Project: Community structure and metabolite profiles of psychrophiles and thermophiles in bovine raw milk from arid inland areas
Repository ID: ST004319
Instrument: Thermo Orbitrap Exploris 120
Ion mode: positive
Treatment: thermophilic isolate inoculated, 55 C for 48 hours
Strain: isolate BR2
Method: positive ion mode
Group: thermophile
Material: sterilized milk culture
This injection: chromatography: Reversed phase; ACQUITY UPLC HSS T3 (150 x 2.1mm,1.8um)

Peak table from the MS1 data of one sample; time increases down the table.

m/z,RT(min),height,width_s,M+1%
352.7504,7.09,1.9e5,3,-
816.6552,7.10,3.3e5,24,-
856.2147,7.10,2.8e5,3,-
861.8332,7.10,2.5e5,2,-
778.3584,7.10,2.4e5,4,-
345.7424,7.10,2.3e5,3,-
728.0027,7.10,2.2e5,5,-
859.4215,7.10,2.1e5,2,-
712.4911,7.10,1.8e5,2,-
555.5558,7.10,1.7e5,3,-
104.1073,7.10,2.9e5,4,-
596.4756,7.10,2.5e5,9,-
776.5748,7.10,2.1e5,4,-
783.0729,7.10,2.0e5,3,-
648.4633,7.10,1.9e5,13,-
674.0012,7.10,1.7e5,1,-
287.2226,7.10,1.7e5,1,-
640.6607,7.10,1.3e5,3,-
200.2015,7.11,4.3e5,3,-
703.5086,7.11,2.3e5,5,-
541.1226,7.11,1.8e5,9,-
679.6196,7.11,1.7e5,6,-
628.5010,7.11,1.4e5,2,-
911.7541,7.11,1.9e5,6,-
333.2361,7.11,1.7e5,4,-
412.4525,7.11,1.7e5,3,-
833.2439,7.11,1.4e5,3,-
847.4201,7.12,4.9e5,6,-
777.5737,7.12,2.6e5,5,-
124.0812,7.12,1.7e5,2,-
559.4047,7.13,1.7e5,1,-
613.0954,7.13,1.4e5,2,-
760.5861,7.13,1.8e5,3,-
457.3514,7.13,1.8e5,2,-
841.6035,7.13,1.7e5,5,-
525.5370,7.13,1.7e5,4,-
294.2800,7.13,1.7e5,2,-
242.2485,7.13,1.6e5,7,-
749.5257,7.14,2.9e5,18,-
860.0193,7.14,2.1e5,4,-
